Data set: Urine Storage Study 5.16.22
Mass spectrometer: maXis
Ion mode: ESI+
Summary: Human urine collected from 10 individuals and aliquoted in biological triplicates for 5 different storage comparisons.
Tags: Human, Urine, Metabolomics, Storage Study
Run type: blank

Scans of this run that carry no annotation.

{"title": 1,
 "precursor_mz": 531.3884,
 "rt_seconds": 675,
 "moz": [529.374, 529.413, 531.388],
 "y": [5, 7, 100]}

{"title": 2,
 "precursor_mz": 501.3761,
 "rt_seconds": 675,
 "moz": [498.306, 499.356, 501.377],
 "y": [4, 11, 100]}

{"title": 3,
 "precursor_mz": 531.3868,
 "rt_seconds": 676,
 "moz": [209.080, 529.329, 529.375, 529.409, 531.387],
 "y": [2, 2, 8, 8, 100]}

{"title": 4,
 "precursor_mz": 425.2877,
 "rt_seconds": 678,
 "moz": [123.040, 181.072, 237.112, 425.289],
 "y": [5, 6, 6, 100]}

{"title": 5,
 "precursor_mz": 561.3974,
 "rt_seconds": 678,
 "moz": [558.439, 559.319, 559.391, 559.411, 561.398],
 "y": [3, 3, 17, 17, 100]}

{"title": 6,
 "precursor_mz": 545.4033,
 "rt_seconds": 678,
 "moz": [307.157, 543.384, 545.402],
 "y": [3, 12, 100]}

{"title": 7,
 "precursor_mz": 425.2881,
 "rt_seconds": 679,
 "moz": [123.044, 423.243, 425.288],
 "y": [6, 6, 100]}

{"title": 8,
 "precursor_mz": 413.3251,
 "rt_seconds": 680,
 "moz": [153.092, 413.324],
 "y": [4, 100]}

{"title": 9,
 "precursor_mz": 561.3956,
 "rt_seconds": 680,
 "moz": [558.446, 559.411, 561.397],
 "y": [3, 25, 100]}

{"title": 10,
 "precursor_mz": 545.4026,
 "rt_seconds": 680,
 "moz": [177.091, 543.383, 543.440, 545.401],
 "y": [3, 8, 5, 100]}

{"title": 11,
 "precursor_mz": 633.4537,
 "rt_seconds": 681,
 "moz": [631.441, 633.449],
 "y": [18, 100]}

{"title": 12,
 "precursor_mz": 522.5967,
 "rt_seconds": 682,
 "moz": [519.373, 522.597],
 "y": [7, 100]}

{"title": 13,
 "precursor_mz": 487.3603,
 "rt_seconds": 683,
 "moz": [305.149, 484.365, 485.354, 487.362],
 "y": [3, 3, 5, 100]}

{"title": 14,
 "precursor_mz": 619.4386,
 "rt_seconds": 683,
 "moz": [393.971, 411.976, 415.970, 455.984, 475.993, 540.008, 558.020, 616.447, 617.332, 617.389, 617.457, 619.438],
 "y": [3, 3, 7, 4, 6, 17, 10, 4, 3, 7, 10, 100]}

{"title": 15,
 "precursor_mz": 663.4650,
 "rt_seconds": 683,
 "moz": [109.103, 123.040, 139.145, 661.371, 661.435, 661.474, 663.465],
 "y": [4, 4, 4, 6, 8, 10, 100]}

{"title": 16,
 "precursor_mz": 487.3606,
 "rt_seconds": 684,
 "moz": [484.370, 485.258, 485.297, 485.380, 487.360],
 "y": [2, 2, 2, 7, 100]}

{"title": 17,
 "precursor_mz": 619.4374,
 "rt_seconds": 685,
 "moz": [415.967, 455.990, 457.984, 477.984, 540.007, 558.007, 617.344, 617.452, 619.437],
 "y": [3, 3, 3, 3, 17, 4, 4, 9, 100]}

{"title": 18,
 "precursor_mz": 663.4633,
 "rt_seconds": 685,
 "moz": [123.040, 661.345, 661.439, 661.474, 663.464],
 "y": [8, 8, 8, 11, 100]}

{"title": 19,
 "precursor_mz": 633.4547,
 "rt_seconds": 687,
 "moz": [310.125, 631.433, 633.455],
 "y": [5, 13, 100]}

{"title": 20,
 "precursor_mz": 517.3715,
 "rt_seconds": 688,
 "moz": [515.289, 515.389, 517.370],
 "y": [4, 21, 100]}

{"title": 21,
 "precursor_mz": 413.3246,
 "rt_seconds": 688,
 "moz": [413.324],
 "y": [100]}

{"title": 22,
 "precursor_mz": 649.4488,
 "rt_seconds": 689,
 "moz": [347.175, 646.486, 647.351, 647.469, 649.449],
 "y": [5, 9, 6, 39, 100]}

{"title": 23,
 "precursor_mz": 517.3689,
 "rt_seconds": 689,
 "moz": [255.124, 347.190, 514.408, 515.389, 517.371],
 "y": [4, 3, 3, 20, 100]}

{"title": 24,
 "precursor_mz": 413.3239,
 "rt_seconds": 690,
 "moz": [411.306, 413.324],
 "y": [5, 100]}

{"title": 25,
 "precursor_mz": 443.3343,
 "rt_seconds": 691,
 "moz": [261.141, 441.354, 443.335],
 "y": [2, 4, 100]}

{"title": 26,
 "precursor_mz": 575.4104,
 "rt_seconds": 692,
 "moz": [573.394, 573.433, 575.413],
 "y": [9, 12, 100]}

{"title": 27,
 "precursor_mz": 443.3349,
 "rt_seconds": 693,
 "moz": [237.104, 441.347, 443.336],
 "y": [2, 2, 100]}

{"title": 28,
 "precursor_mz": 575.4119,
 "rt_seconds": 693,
 "moz": [573.423, 575.413],
 "y": [11, 100]}

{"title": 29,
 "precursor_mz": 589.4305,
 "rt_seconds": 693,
 "moz": [586.385, 587.407, 589.430],
 "y": [4, 18, 100]}

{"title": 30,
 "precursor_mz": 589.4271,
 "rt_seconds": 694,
 "moz": [586.388, 587.352, 587.411, 589.426],
 "y": [5, 5, 14, 100]}

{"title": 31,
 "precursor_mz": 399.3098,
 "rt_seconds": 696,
 "moz": [271.159, 311.304, 399.309],
 "y": [5, 4, 100]}

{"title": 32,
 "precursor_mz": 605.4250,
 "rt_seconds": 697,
 "moz": [603.400, 603.447, 605.425],
 "y": [11, 22, 100]}

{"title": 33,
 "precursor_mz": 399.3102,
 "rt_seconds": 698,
 "moz": [121.061, 396.458, 397.331, 399.309],
 "y": [3, 3, 3, 100]}

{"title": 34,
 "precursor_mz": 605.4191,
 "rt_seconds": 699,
 "moz": [603.360, 603.444, 605.422],
 "y": [6, 33, 100]}

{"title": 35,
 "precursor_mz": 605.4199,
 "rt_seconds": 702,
 "moz": [602.470, 603.406, 603.442, 605.423],
 "y": [4, 21, 34, 100]}

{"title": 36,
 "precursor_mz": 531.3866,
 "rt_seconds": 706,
 "moz": [529.329, 529.408, 531.387],
 "y": [2, 6, 100]}

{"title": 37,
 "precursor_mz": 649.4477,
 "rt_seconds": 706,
 "moz": [646.494, 647.467, 649.450],
 "y": [5, 31, 100]}

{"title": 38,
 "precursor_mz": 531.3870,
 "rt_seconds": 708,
 "moz": [211.094, 529.344, 529.408, 531.386],
 "y": [3, 3, 7, 100]}

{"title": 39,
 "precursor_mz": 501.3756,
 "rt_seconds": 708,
 "moz": [499.360, 501.376],
 "y": [5, 100]}

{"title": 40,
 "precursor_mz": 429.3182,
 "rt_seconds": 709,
 "moz": [123.046, 426.294, 427.298, 427.341, 429.318],
 "y": [3, 4, 12, 3, 100]}

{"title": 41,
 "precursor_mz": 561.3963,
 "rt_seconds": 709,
 "moz": [558.419, 559.414, 561.397],
 "y": [3, 28, 100]}

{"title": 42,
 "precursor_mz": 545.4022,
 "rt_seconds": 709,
 "moz": [543.383, 545.401],
 "y": [15, 100]}

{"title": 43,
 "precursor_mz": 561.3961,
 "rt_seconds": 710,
 "moz": [559.415, 561.398],
 "y": [18, 100]}

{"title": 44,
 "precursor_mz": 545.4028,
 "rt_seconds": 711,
 "moz": [543.294, 543.386, 545.401],
 "y": [4, 9, 100]}

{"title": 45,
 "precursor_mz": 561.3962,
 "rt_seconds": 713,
 "moz": [559.410, 561.398],
 "y": [13, 100]}

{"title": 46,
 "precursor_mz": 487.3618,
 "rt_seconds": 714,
 "moz": [485.345, 485.384, 487.363],
 "y": [4, 4, 100]}

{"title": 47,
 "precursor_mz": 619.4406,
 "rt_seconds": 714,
 "moz": [477.989, 540.005, 541.008, 558.019, 617.330, 617.383, 617.460, 619.437],
 "y": [7, 21, 5, 5, 4, 4, 11, 100]}

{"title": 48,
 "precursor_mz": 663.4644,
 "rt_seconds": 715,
 "moz": [351.302, 661.365, 661.473, 663.468],
 "y": [6, 13, 11, 100]}

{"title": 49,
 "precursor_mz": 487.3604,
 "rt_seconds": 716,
 "moz": [485.348, 485.390, 487.360],
 "y": [7, 5, 100]}

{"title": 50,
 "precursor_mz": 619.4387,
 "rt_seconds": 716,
 "moz": [361.233, 393.970, 415.971, 477.993, 540.005, 541.011, 558.013, 617.330, 617.425, 617.465, 619.438],
 "y": [4, 6, 4, 4, 17, 5, 8, 5, 8, 8, 100]}

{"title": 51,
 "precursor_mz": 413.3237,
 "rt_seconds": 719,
 "moz": [181.090, 396.423, 411.308, 413.323],
 "y": [7, 5, 4, 100]}

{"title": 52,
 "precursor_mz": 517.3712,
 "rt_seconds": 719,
 "moz": [123.041, 515.284, 515.347, 515.390, 517.372],
 "y": [8, 4, 10, 13, 100]}

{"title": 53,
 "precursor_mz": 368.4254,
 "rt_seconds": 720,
 "moz": [133.088, 165.079, 181.085, 195.098, 209.079, 237.111, 268.267, 309.169, 324.327, 325.333, 368.426],
 "y": [4, 3, 2, 2, 2, 3, 2, 2, 7, 2, 100]}

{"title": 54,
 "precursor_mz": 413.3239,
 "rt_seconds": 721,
 "moz": [411.310, 413.324],
 "y": [6, 100]}

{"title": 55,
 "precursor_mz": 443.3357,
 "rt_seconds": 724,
 "moz": [95.085, 123.042, 181.086, 237.109, 271.151, 329.152, 441.208, 441.316, 441.355, 443.335],
 "y": [2, 8, 2, 3, 2, 2, 3, 3, 4, 100]}

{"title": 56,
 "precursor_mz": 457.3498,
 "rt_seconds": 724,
 "moz": [123.041, 138.065, 183.065, 197.078, 211.097, 237.111, 255.119, 329.159, 455.223, 455.328, 457.350],
 "y": [11, 4, 4, 4, 7, 4, 4, 4, 6, 7, 100]}

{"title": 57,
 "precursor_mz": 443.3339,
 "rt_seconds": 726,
 "moz": [121.063, 133.088, 181.085, 197.081, 255.117, 441.313, 443.335],
 "y": [3, 3, 3, 3, 4, 6, 100]}
